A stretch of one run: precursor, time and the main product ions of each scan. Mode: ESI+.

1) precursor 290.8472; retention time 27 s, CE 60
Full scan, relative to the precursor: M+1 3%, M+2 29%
122.925	100

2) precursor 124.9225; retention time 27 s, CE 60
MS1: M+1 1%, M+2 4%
83.940	34
88.990	48
96.928	74
124.923	100

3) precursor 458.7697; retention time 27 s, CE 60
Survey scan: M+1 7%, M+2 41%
122.925	100
206.886	15

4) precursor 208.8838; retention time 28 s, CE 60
57.304	38
64.834	38
69.033	71
90.676	49
91.459	100
91.464	93
97.148	49
139.825	51
158.619	54

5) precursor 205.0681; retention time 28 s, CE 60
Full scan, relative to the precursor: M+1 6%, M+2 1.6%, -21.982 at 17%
57.034	1
69.033	2
70.065	1
71.068	1
81.034	1
85.028	1
97.029	1
103.039	1
159.086	1
169.050	1
205.069	100

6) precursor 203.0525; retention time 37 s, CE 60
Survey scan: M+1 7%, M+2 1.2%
60.044	1
70.065	1
86.993	1
103.024	2
116.071	2
145.878	1
185.043	1
203.053	100

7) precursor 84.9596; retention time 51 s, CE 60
55.018	56
56.965	20
57.034	100
84.960	8

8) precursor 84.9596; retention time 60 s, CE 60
55.018	50
56.965	19
57.034	100
84.960	15

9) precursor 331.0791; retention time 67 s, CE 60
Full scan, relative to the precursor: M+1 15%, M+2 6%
64.914	28
84.081	100
89.924	33
311.144	45

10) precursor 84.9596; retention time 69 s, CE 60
55.018	55
56.965	20
57.034	100
84.960	10

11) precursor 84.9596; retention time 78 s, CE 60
55.018	51
56.965	30
57.034	100
84.960	15

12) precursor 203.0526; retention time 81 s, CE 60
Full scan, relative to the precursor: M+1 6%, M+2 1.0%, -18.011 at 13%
86.096	9
87.013	1
116.972	1
195.998	1
203.053	100

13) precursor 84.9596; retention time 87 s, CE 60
55.018	52
56.965	37
57.034	100
84.960	18

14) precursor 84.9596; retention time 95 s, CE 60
55.018	51
56.965	28
57.034	100
84.960	16

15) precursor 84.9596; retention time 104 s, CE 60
55.018	48
56.965	34
57.034	100
67.054	3
84.960	20

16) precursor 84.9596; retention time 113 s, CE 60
55.018	53
56.965	35
57.034	100
75.044	2
84.960	19

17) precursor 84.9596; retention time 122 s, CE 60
55.018	54
56.965	49
57.034	100
67.054	2
84.960	27

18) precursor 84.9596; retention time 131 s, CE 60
55.018	47
56.965	45
57.034	100
84.960	26

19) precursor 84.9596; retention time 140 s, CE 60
55.018	47
56.965	58
57.034	100
67.054	3
84.960	33

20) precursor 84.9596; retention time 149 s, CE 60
55.018	47
56.965	56
57.034	100
67.054	2
84.960	35

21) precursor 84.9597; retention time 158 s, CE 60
55.018	47
56.965	73
57.034	100
67.054	3
84.960	39

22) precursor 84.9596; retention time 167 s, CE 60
55.018	48
56.965	53
57.034	100
67.054	3
84.960	30

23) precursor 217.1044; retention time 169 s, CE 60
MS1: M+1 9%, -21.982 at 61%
55.054	1
69.070	2
77.997	1
79.054	2
83.049	2
95.049	1
116.972	2
117.980	1
128.014	2
163.039	2
208.146	1
217.105	100

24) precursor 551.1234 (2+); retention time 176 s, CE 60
79.054	4
89.039	53
95.049	4
107.049	5
117.034	25
135.044	36
143.001	5
145.028	18
161.012	4
163.039	100
164.043	4
218.997	4
237.007	19
255.018	13
273.028	10
393.050	5
411.060	7
429.072	9

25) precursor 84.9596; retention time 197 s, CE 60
55.018	48
56.965	79
57.034	100
67.054	4
84.960	46

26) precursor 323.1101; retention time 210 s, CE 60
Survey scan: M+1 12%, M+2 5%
56.965	2
84.081	8
94.090	2
108.140	2
323.111	100

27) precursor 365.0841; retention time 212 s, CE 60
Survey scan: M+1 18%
57.504	3
63.078	3
69.635	3
84.691	4
91.055	7
91.462	5
105.439	4
206.622	4
365.084	100

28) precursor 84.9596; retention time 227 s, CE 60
55.018	58
56.965	82
57.034	100
67.054	4
84.960	43

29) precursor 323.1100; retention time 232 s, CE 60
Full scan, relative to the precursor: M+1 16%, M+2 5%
79.054	2
88.944	1
165.070	4
259.131	2
285.078	2
323.111	100

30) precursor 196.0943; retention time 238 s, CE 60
55.935	100
56.942	10
72.937	14
89.039	10
90.042	16
90.948	26
91.956	31
105.935	16
118.037	8
118.943	10
119.951	25
123.945	14
136.048	12
136.953	10
149.961	24
164.043	31
167.972	17
196.095	16

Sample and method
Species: Cormus domestica
Instrument: Thermo Q Exactive Orbitrap
Sample: material: fruit; extract: ethanol:water 4:1; method: positive mode, data-dependent top5 MS2; time: T1 (harvest ripening stage 1); chromatography: Reversed phase; ACQUITY UPLC BEH C18 (100 x 2.1mm,1.7um)
Title: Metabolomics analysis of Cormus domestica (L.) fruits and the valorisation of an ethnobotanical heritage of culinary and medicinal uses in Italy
